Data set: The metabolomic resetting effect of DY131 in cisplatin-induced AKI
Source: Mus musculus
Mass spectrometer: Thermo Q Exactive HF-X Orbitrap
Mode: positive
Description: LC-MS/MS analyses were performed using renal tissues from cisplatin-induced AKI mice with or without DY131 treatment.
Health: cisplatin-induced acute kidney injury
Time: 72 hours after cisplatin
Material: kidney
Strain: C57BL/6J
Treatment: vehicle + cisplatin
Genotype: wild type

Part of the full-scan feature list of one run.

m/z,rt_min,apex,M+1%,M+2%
74.1,8.93,5.2e4,-,-
299.2,8.94,1.6e4,-,-
356.2,8.94,1.1e4,-,-
152.1,8.96,9.6e4,-,-
159.1,8.96,4.7e4,-,-
278.9,8.96,2.3e4,-,-
990.3,8.96,1.7e4,-,-
93.0,8.96,1.3e4,-,-
976.2,8.98,1.1e5,-,-
878.7,8.98,5.7e4,-,-
799.1,8.98,5.1e4,-,-
878.9,8.98,4.6e4,-,-
810.6,8.98,3.4e4,-,-
990.5,8.98,3.3e4,-,-
160.1,8.98,2.1e4,-,-
899.3,8.98,2.0e4,-,-
240.1,8.99,6.8e4,-,-
990.8,8.99,6.3e4,-,-
891.8,8.99,2.8e4,-,-
898.9,8.99,1.7e4,-,-
218.1,9.01,8.7e4,-,-
80.0,9.01,4.3e4,-,-
202.1,9.01,2.5e4,-,-
269.1,9.01,1.7e4,-,-
201.0,9.01,1.5e4,-,-
244.2,9.01,1.4e4,-,-
225.2,9.02,1.1e5,-,-
153.1,9.02,7.3e4,-,-
364.2,9.02,6.2e4,-,-
177.1,9.02,3.2e4,-,-
167.1,9.02,3.0e4,-,-
322.2,9.02,2.0e4,-,-
292.1,9.02,1.9e4,-,-
72.1,9.02,9.6e3,-,-
325.2,9.04,3.0e4,-,-
221.1,9.04,2.3e4,-,-
278.1,9.04,1.9e4,-,-
434.7,9.05,3.9e4,-,-
178.1,9.07,2.2e4,-,-
304.1,9.07,1.2e4,-,-
81.0,9.07,1.0e4,-,-
491.8,9.09,4.6e4,-,-
408.2,9.09,2.7e4,-,-
144.1,9.10,1.1e5,-,-
236.1,9.10,7.7e4,-,-
239.1,9.10,6.8e4,-,-
74.1,9.10,4.6e4,-,-
177.1,9.10,2.6e4,-,-
317.0,9.10,2.5e4,-,-
311.2,9.10,1.8e4,-,-
276.0,9.10,1.0e4,-,-
325.2,9.12,3.8e4,-,-
291.1,9.12,1.4e4,-,-
165.0,9.13,2.0e5,-,-
228.2,9.13,4.8e4,-,-
323.2,9.13,2.5e4,-,-
254.1,9.13,1.9e4,-,-
279.2,9.13,1.5e4,-,-
420.3,9.13,1.3e4,-,-
237.2,9.15,9.0e4,-,-
310.2,9.15,8.3e4,-,-
193.1,9.15,5.9e4,-,-
117.1,9.15,2.9e4,-,-
195.1,9.15,2.6e4,-,-
322.2,9.15,2.0e4,-,-
203.1,9.15,1.7e4,-,-
135.1,9.15,1.6e4,-,-
267.1,9.15,1.5e4,-,-
230.2,9.15,1.4e4,-,-
263.0,9.15,1.2e4,-,-
857.2,9.15,1.1e4,-,-
537.2,9.15,1.0e4,-,-
214.6,9.16,6.1e4,-,-
292.1,9.16,2.0e4,-,-
215.1,9.16,1.1e4,-,-
186.1,9.18,6.5e4,-,-
145.1,9.18,2.0e4,-,-
106.1,9.20,8.6e4,-,-
200.1,9.20,5.0e4,20,-
210.2,9.20,2.0e4,-,-
179.1,9.21,1.5e5,-,-
179.6,9.21,2.6e4,-,-
151.1,9.21,2.6e4,-,-
214.1,9.21,1.2e4,-,-
199.1,9.23,1.3e5,-,-
199.6,9.23,2.0e4,-,-
262.9,9.23,1.5e4,-,-
432.2,9.24,1.3e4,-,-
282.2,9.24,1.1e4,-,-
159.1,9.26,5.2e4,-,-
251.1,9.26,1.0e4,-,-
298.2,9.28,2.7e4,-,-
209.2,9.29,7.7e4,-,-
369.2,9.31,4.0e5,16,-
151.6,9.31,2.7e5,-,-
165.0,9.31,1.8e5,-,-
225.2,9.31,9.1e4,-,-
139.1,9.31,5.6e4,-,-
180.1,9.31,3.2e4,-,-
325.2,9.31,2.9e4,-,-
185.6,9.31,2.2e4,-,-
270.1,9.31,1.6e4,-,-
324.1,9.31,1.0e4,-,-
235.1,9.31,9.3e3,-,-
276.0,9.31,8.2e3,-,-
303.1,9.31,7.0e3,-,-
153.1,9.32,7.7e4,-,-
236.1,9.32,7.3e4,-,-
187.1,9.32,3.8e4,-,-
213.6,9.37,1.5e4,-,-
255.2,9.37,6.7e3,-,-
610.2,9.37,5.7e3,-,-
194.2,9.39,1.4e5,-,-
81.1,9.39,1.0e4,-,-
250.2,9.39,9.4e3,-,-
210.2,9.40,1.5e4,-,-
253.1,9.44,1.3e4,-,-
76.1,9.44,8.2e3,-,-
351.2,9.45,1.8e4,-,-
103.1,9.45,1.8e4,-,-
195.1,9.47,2.7e4,-,-
537.2,9.47,9.3e3,-,-
290.1,9.48,9.0e3,-,-
234.1,9.48,8.1e3,-,-
209.2,9.50,8.0e4,-,-
300.9,9.50,1.8e4,-,-
237.2,9.52,7.7e4,-,-
337.1,9.52,6.0e4,-,-
432.2,9.52,1.1e4,-,-
292.2,9.53,2.0e4,-,-
375.1,9.53,1.8e4,-,-
72.1,9.53,1.2e4,-,-
253.2,9.53,1.2e4,-,-
457.2,9.53,1.1e4,-,-
264.2,9.53,9.7e3,-,-
304.1,9.53,9.5e3,-,-
75.0,9.55,6.7e3,-,-
177.1,9.56,3.3e4,-,-
206.2,9.58,3.4e5,-,-
206.7,9.58,8.0e4,-,-
224.1,9.58,4.9e4,-,-
195.1,9.58,2.8e4,-,-
198.1,9.58,1.9e4,-,-
183.1,9.58,1.4e4,-,-
240.1,9.58,8.5e3,-,-
276.1,9.58,7.9e3,-,-
209.2,9.60,8.6e4,-,-
326.2,9.60,3.8e4,-,-
325.2,9.60,3.0e4,-,-
244.2,9.60,1.6e4,-,-
279.1,9.60,1.3e4,-,-
307.2,9.60,1.1e4,-,-
302.1,9.60,8.8e3,-,-
192.1,9.60,6.8e3,-,-
310.2,9.61,7.8e4,-,-
236.1,9.61,7.3e4,-,-
228.2,9.61,4.8e4,-,-
225.2,9.63,7.7e4,-,-
283.0,9.63,6.9e3,-,-
163.1,9.64,3.2e4,-,-
179.1,9.64,2.0e4,-,-
216.1,9.64,8.6e3,-,-
209.2,9.66,8.9e4,-,-
430.2,9.66,2.7e4,-,-
225.2,9.68,9.2e4,-,-
224.1,9.68,5.3e4,-,-
277.1,9.68,1.4e4,-,-
282.2,9.68,1.2e4,-,-
610.2,9.68,8.5e3,-,-
250.2,9.69,1.2e4,-,-
420.3,9.69,9.9e3,-,-
220.1,9.69,8.3e3,-,-
244.2,9.71,1.5e4,-,-
82.1,9.71,1.2e4,-,-
81.1,9.71,8.1e3,-,-
537.2,9.71,7.4e3,-,-
264.2,9.72,1.2e4,-,-
215.0,9.72,8.2e3,-,-
399.1,9.76,1.0e4,-,-
175.1,9.77,1.3e5,-,-
107.1,9.77,2.4e4,-,-
255.2,9.77,8.2e3,-,-
257.3,9.79,7.1e3,-,-
187.1,9.80,3.3e4,-,-
237.2,9.82,7.7e4,-,-
261.1,9.82,1.5e4,-,-
428.0,9.82,9.0e3,-,-
359.1,9.84,6.9e4,-,-
74.1,9.84,5.6e4,-,-
344.2,9.84,2.6e4,-,-
217.1,9.84,2.0e4,-,-
103.1,9.84,1.8e4,-,-
250.2,9.84,1.8e4,-,-
285.1,9.84,1.5e4,-,-
165.0,9.85,1.9e5,-,-
155.1,9.85,3.1e4,-,-
257.1,9.85,2.8e4,-,-
195.1,9.85,2.6e4,-,-
221.1,9.85,2.1e4,-,-
210.2,9.85,2.1e4,-,-
282.2,9.85,9.4e3,-,-
297.1,9.85,8.6e3,-,-
446.1,9.85,7.1e3,-,-
242.2,9.89,3.1e4,-,-
322.2,9.90,2.1e4,-,-
244.2,9.90,2.0e4,-,-
131.1,9.90,1.4e4,-,-
298.9,9.90,1.1e4,-,-
251.2,9.90,9.9e3,-,-
283.0,9.90,6.6e3,-,-
288.3,9.92,2.8e5,17,-
237.2,9.92,9.1e4,-,-
351.2,9.92,2.9e4,-,-
276.2,9.92,1.1e4,-,-
225.2,9.93,9.5e4,-,-
95.1,9.93,8.0e4,-,-
328.2,9.93,7.5e4,20,-
281.0,9.93,4.9e4,-,-
238.2,9.93,4.6e4,-,-
166.1,9.93,4.1e4,-,-
325.2,9.93,3.4e4,-,-
199.2,9.93,3.3e4,-,-
309.2,9.93,2.0e4,-,-
269.1,9.93,1.8e4,-,-
253.2,9.93,1.7e4,-,-
360.1,9.93,1.4e4,-,-
260.2,9.93,1.0e4,-,-
194.2,9.95,1.9e5,13,-
212.2,9.95,7.5e4,-,-
179.1,9.95,2.5e4,-,-
281.2,9.95,1.6e4,-,-
241.2,9.95,1.2e4,-,-
104.1,9.97,3.7e5,-,-
258.1,9.97,6.0e4,-,-
151.1,9.97,2.8e4,-,-
189.0,9.97,2.4e4,-,-
135.1,9.97,1.2e4,-,-
76.1,9.97,9.7e3,-,-
248.1,9.97,9.7e3,-,-
218.1,9.97,9.4e3,-,-
139.1,10.00,9.2e4,-,-
233.9,10.00,2.6e4,-,-
235.2,10.00,1.0e4,-,-
307.2,10.00,9.2e3,-,-
610.2,10.00,9.1e3,-,-
83.1,10.01,3.2e5,-,-
310.2,10.01,6.8e4,-,-
235.9,10.01,2.9e4,-,-
220.9,10.01,2.7e4,-,-
211.1,10.01,2.4e4,-,-
217.1,10.01,1.2e4,-,-
262.2,10.01,8.4e3,-,-
192.1,10.01,8.3e3,-,-
433.3,10.01,8.0e3,-,-
215.1,10.01,6.0e3,-,-
225.2,10.03,8.0e4,-,-
663.5,10.03,1.4e4,-,-
240.2,10.03,9.5e3,-,-
297.1,10.03,8.0e3,-,-
282.2,10.03,7.9e3,-,-
201.1,10.03,5.6e3,-,-
97.1,10.06,2.0e5,-,-
181.0,10.06,1.6e5,-,-
302.1,10.06,1.0e4,-,-
330.1,10.06,1.0e4,-,-
386.1,10.08,3.0e4,-,-
210.2,10.08,2.5e4,-,-
121.1,10.08,1.6e4,-,-
221.1,10.08,1.5e4,-,-
82.1,10.08,8.7e3,-,-
256.3,10.09,2.4e5,20,-
205.2,10.09,1.7e4,-,-
685.2,10.09,5.0e3,-,-
191.2,10.11,4.9e4,-,-
345.0,10.11,4.9e3,-,-
252.2,10.13,5.9e4,-,-
225.2,10.13,5.8e4,-,-
288.1,10.13,3.7e4,-,-
323.2,10.13,1.4e4,-,-
303.1,10.13,7.8e3,-,-
177.1,10.14,6.5e4,-,-
315.1,10.14,1.6e4,-,-
292.2,10.14,1.3e4,-,-
81.0,10.14,8.3e3,-,-
457.2,10.14,7.7e3,-,-
366.9,10.14,6.7e3,-,-
260.2,10.14,6.7e3,-,-
134.1,10.16,2.1e4,-,-
179.1,10.16,1.5e4,-,-
250.2,10.16,9.0e3,-,-
387.1,10.16,5.7e3,-,-
211.2,10.18,2.0e4,-,-
287.1,10.18,1.0e4,-,-
304.1,10.18,6.5e3,-,-
196.2,10.19,1.2e4,-,-
183.1,10.19,1.0e4,-,-
282.2,10.19,6.3e3,-,-
203.0,10.19,3.4e3,-,-
329.2,10.21,1.1e4,-,-
212.2,10.23,4.3e4,-,-
247.1,10.23,1.6e4,-,-
243.1,10.23,1.4e4,-,-
250.1,10.23,1.3e4,-,-
155.1,10.24,1.9e4,-,-
269.1,10.24,1.1e4,-,-
338.2,10.28,8.2e3,-,-
300.2,10.28,5.1e3,-,-
256.3,10.29,1.0e5,-,-
200.1,10.31,2.2e4,-,-
234.2,10.31,5.6e3,-,-
433.2,10.31,4.9e3,-,-
323.2,10.32,9.9e3,-,-
199.2,10.34,3.4e4,-,-
265.1,10.34,2.9e4,-,-
253.2,10.34,9.9e3,-,-
329.2,10.34,7.1e3,-,-
173.1,10.39,1.8e4,-,-
197.2,10.39,1.3e4,-,-
235.2,10.41,5.8e3,-,-
303.1,10.41,4.2e3,-,-
240.1,10.41,4.1e3,-,-
227.2,10.42,3.9e4,-,-
212.2,10.42,3.7e4,-,-
253.2,10.42,8.5e3,-,-
346.9,10.44,9.5e3,-,-
161.1,10.46,9.7e3,-,-
244.9,10.46,8.9e3,-,-
432.2,10.46,6.1e3,-,-
362.9,10.46,5.3e3,-,-
433.3,10.49,5.4e3,-,-
97.1,10.52,9.9e4,-,-
145.1,10.52,5.5e3,-,-
140.1,10.54,7.7e4,-,-
212.2,10.54,5.2e4,-,-
199.2,10.54,3.9e4,-,-
386.1,10.54,2.8e4,-,-
182.1,10.54,2.2e4,-,-
324.1,10.54,1.7e4,-,-
173.1,10.54,1.6e4,-,-
184.1,10.54,1.5e4,-,-
900.8,10.54,1.3e4,-,-
302.1,10.54,1.2e4,-,-
161.1,10.54,1.2e4,-,-
198.1,10.54,1.1e4,-,-
898.8,10.54,6.6e3,-,-
248.1,10.54,6.2e3,-,-
76.1,10.54,5.5e3,-,-
247.1,10.56,1.9e4,-,-
402.1,10.56,8.2e3,-,-
269.1,10.56,7.0e3,-,-
72.1,10.56,5.8e3,-,-
82.1,10.61,6.0e3,-,-
307.1,10.61,4.2e3,-,-
203.0,10.61,4.1e3,-,-
327.2,10.61,3.9e3,-,-
758.6,10.62,3.1e5,43,-
782.6,10.62,2.8e5,53,-
784.6,10.62,1.6e5,43,-
496.3,10.62,1.5e5,32,-
760.6,10.62,1.4e5,37,-
524.4,10.62,1.2e5,28,-
786.6,10.62,9.8e4,48,-
810.6,10.62,9.7e4,59,19
818.6,10.62,6.7e4,56,25
734.6,10.62,6.3e4,40,-
834.6,10.62,5.9e4,47,-
703.6,10.62,4.2e4,40,-
832.6,10.62,3.8e4,64,-
768.6,10.62,3.7e4,-,-
184.1,10.62,3.7e4,-,-
830.6,10.62,3.0e4,63,-
816.6,10.62,2.8e4,-,-
766.6,10.62,2.8e4,-,-
732.6,10.62,2.4e4,-,-
482.4,10.62,2.2e4,-,-
337.3,10.62,2.0e4,-,-
701.6,10.62,1.8e4,-,-
740.5,10.62,1.6e4,-,-
339.3,10.62,9.7e3,-,-
627.5,10.62,9.0e3,-,-
161.1,10.62,7.9e3,-,-
901.8,10.64,6.8e3,-,-
236.1,10.66,2.9e4,-,-
74.0,10.66,1.6e4,-,-
282.2,10.66,4.4e3,-,-
256.3,10.69,5.9e4,-,-
187.1,10.69,4.4e4,-,-
182.1,10.69,2.1e4,-,-
876.8,10.69,8.3e3,70,-
198.1,10.69,7.6e3,-,-
420.3,10.69,7.3e3,-,-
279.2,10.69,7.0e3,-,-
336.2,10.69,3.8e3,-,-
780.5,10.71,1.1e4,-,-
923.7,10.71,6.4e3,-,-
212.2,10.76,7.4e4,-,-
161.0,10.76,7.2e3,-,-
902.8,10.77,2.7e4,56,-
211.1,10.77,9.1e3,-,-
197.1,10.77,9.0e3,-,-
